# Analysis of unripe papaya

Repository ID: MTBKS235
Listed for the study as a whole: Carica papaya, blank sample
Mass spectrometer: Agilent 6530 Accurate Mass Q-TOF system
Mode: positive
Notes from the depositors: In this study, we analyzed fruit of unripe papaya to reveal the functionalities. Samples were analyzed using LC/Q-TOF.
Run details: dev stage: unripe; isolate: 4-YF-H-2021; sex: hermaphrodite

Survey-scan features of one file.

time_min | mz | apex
37.62 | 682.627 | 3.6e3
37.63 | 684.576 | 1.8e3
37.63 | 621.266 | 2.8e3
37.63 | 193.142 | 1.2e3
37.64 | 155.150 | 1.3e3
37.64 | 846.687 | 3.4e3
37.64 | 489.392 | 1.3e3
37.64 | 660.484 | 1.2e3
37.65 | 572.431 | 1.3e3
37.72 | 230.245 | 1.3e3
37.72 | 312.360 | 1.3e3
37.72 | 399.232 | 1.2e3
37.75 | 155.151 | 1.3e3
37.77 | 683.630 | 1.8e3
37.79 | 698.584 | 1.4e3
37.79 | 449.329 | 1.4e3
37.79 | 572.427 | 1.2e3
37.79 | 798.637 | 1.2e3
37.80 | 427.372 | 2.6e3
37.80 | 363.249 | 2.5e3
37.81 | 433.325 | 1.4e3
37.81 | 628.372 | 1.4e3
37.81 | 193.144 | 1.2e3
37.83 | 244.189 | 2.5e3
37.85 | 172.099 | 1.5e3
37.85 | 684.578 | 1.8e3
37.86 | 356.279 | 1.3e3
37.86 | 427.369 | 2.3e3
37.87 | 572.423 | 1.4e3
37.87 | 712.602 | 1.2e3
37.88 | 712.594 | 1.4e3
37.88 | 427.373 | 2.2e3
37.91 | 698.579 | 1.4e3
37.92 | 688.194 | 2.8e3
37.94 | 364.254 | 2.1e3
37.94 | 572.423 | 1.5e3
37.97 | 572.431 | 1.5e3
37.98 | 452.317 | 1.3e3
38.00 | 312.359 | 1.6e3
38.02 | 158.080 | 1.2e3
38.04 | 663.453 | 1.3e3
38.04 | 761.579 | 2.4e3
38.05 | 244.189 | 1.8e3
38.05 | 489.393 | 1.2e3
38.05 | 449.331 | 1.4e3
38.05 | 712.603 | 1.6e3
38.06 | 557.410 | 1.4e3
38.07 | 866.660 | 1.8e3
38.08 | 616.452 | 1.3e3
38.08 | 628.371 | 1.6e3
38.09 | 433.328 | 1.7e3
38.09 | 172.096 | 2.4e3
38.09 | 359.312 | 1.4e3
38.09 | 663.459 | 1.3e3
38.10 | 557.414 | 1.2e3
38.11 | 311.310 | 1.2e3
38.13 | 392.287 | 1.9e3
38.13 | 155.150 | 1.4e3
38.13 | 340.390 | 2.6e3
38.13 | 684.570 | 2.2e3
38.13 | 244.188 | 1.8e3
38.15 | 444.386 | 2.0e3
38.15 | 312.359 | 1.2e3
38.15 | 230.245 | 1.2e3
38.15 | 698.585 | 1.7e3
38.15 | 516.419 | 1.2e3
38.17 | 740.630 | 2.0e3
38.17 | 535.397 | 1.8e3
38.17 | 444.391 | 1.5e3
38.17 | 712.602 | 1.3e3
38.18 | 616.453 | 1.2e3
38.19 | 605.444 | 1.2e3
38.19 | 761.579 | 1.9e3
38.22 | 340.388 | 2.0e3
38.23 | 392.285 | 2.0e3
38.24 | 674.483 | 1.2e3
38.25 | 444.389 | 1.7e3
38.25 | 740.636 | 1.8e3
38.25 | 513.386 | 1.7e3
38.25 | 712.598 | 1.5e3
38.26 | 364.254 | 1.3e3
38.27 | 682.625 | 1.2e3
38.28 | 155.149 | 1.2e3
38.31 | 444.384 | 1.6e3
38.31 | 452.330 | 1.3e3
38.32 | 605.438 | 1.4e3
38.32 | 117.091 | 1.3e3
38.37 | 244.189 | 1.8e3
38.39 | 491.372 | 1.9e3
38.39 | 726.620 | 1.4e3
38.40 | 663.455 | 1.4e3
38.40 | 452.319 | 1.4e3
38.41 | 312.359 | 1.5e3
38.41 | 447.346 | 1.5e3
38.42 | 628.370 | 1.9e3
38.42 | 364.254 | 1.7e3
38.42 | 427.371 | 2.8e3
38.44 | 444.390 | 1.7e3
38.45 | 489.393 | 1.3e3
38.46 | 447.342 | 1.2e3
38.47 | 469.360 | 1.4e3
38.48 | 344.286 | 1.4e3
38.48 | 740.635 | 1.3e3
38.49 | 427.373 | 2.8e3
38.50 | 469.364 | 1.3e3
38.52 | 427.368 | 2.5e3
38.52 | 740.628 | 1.5e3
38.53 | 449.335 | 1.3e3
38.54 | 684.551 | 2.2e3
38.56 | 444.388 | 1.4e3
38.56 | 447.344 | 2.6e3
38.56 | 726.616 | 1.7e3
38.56 | 992.825 | 1.3e3
38.56 | 172.094 | 2.4e3
38.59 | 663.459 | 1.4e3
38.59 | 336.322 | 2.1e3
38.62 | 396.329 | 1.2e3
38.64 | 244.187 | 1.3e3
38.64 | 685.556 | 1.3e3
38.65 | 59.059 | 1.8e3
38.65 | 698.585 | 1.5e3
38.65 | 193.144 | 1.2e3
38.65 | 528.408 | 1.2e3
38.66 | 117.090 | 1.2e3
38.67 | 427.370 | 2.5e3
38.67 | 254.208 | 1.4e3
38.68 | 244.189 | 1.8e3
38.68 | 230.245 | 1.2e3
38.70 | 449.328 | 1.3e3
38.70 | 684.559 | 2.2e3
38.70 | 244.191 | 1.5e3
38.70 | 427.305 | 1.3e3
38.71 | 964.810 | 1.2e3
38.75 | 444.394 | 1.5e3
38.75 | 163.130 | 3.0e3
38.75 | 685.563 | 1.2e3
38.76 | 536.158 | 1.5e3
38.76 | 449.335 | 1.2e3
38.76 | 171.147 | 2.8e3
38.76 | 740.632 | 1.8e3
38.76 | 991.820 | 1.7e3
38.76 | 284.299 | 1.6e3
38.77 | 572.423 | 1.9e3
38.77 | 172.096 | 2.4e3
38.78 | 663.466 | 1.2e3
38.78 | 226.180 | 1.7e3
38.79 | 935.773 | 1.4e3
38.79 | 447.346 | 1.4e3
38.80 | 312.359 | 1.3e3
38.81 | 405.298 | 1.2e3
38.81 | 758.220 | 1.4e3
38.83 | 444.391 | 1.7e3
38.83 | 934.772 | 3.7e3
38.83 | 172.094 | 2.0e3
38.83 | 761.571 | 1.4e3
38.83 | 363.251 | 1.3e3
38.83 | 452.322 | 1.2e3
38.84 | 244.189 | 1.7e3
38.84 | 689.501 | 1.5e3
38.84 | 702.514 | 1.3e3
38.85 | 115.085 | 2.5e3
38.85 | 130.052 | 1.8e3
38.85 | 758.215 | 1.7e3
38.86 | 688.498 | 3.8e3
38.86 | 226.178 | 2.0e3
38.86 | 628.374 | 2.0e3
38.86 | 547.397 | 1.8e3
38.86 | 449.329 | 1.4e3
38.86 | 363.247 | 1.3e3
38.91 | 712.605 | 1.3e3
38.92 | 363.250 | 1.2e3
38.94 | 444.397 | 1.3e3
38.96 | 700.567 | 1.5e3
38.96 | 663.461 | 1.3e3
38.96 | 312.359 | 1.4e3
38.96 | 363.254 | 1.2e3
38.97 | 449.330 | 1.4e3
38.99 | 447.344 | 1.3e3
38.99 | 510.409 | 1.2e3
38.99 | 687.190 | 1.2e3
39.00 | 640.582 | 3.7e3
39.00 | 510.417 | 1.2e3
39.01 | 704.515 | 1.2e3
39.01 | 256.226 | 1.3e3
39.02 | 641.583 | 1.7e3
39.02 | 452.319 | 1.5e3
39.03 | 244.188 | 1.5e3
39.04 | 761.577 | 1.5e3
39.06 | 494.562 | 1.8e3
39.06 | 656.535 | 1.2e3
39.07 | 452.319 | 1.2e3
39.11 | 449.336 | 1.6e3
39.12 | 540.158 | 2.4e3
39.14 | 447.351 | 1.5e3
39.16 | 714.587 | 1.3e3
39.19 | 130.051 | 1.3e3
39.20 | 244.186 | 1.3e3
39.20 | 572.435 | 1.3e3
39.20 | 663.469 | 1.2e3
39.20 | 489.394 | 1.2e3
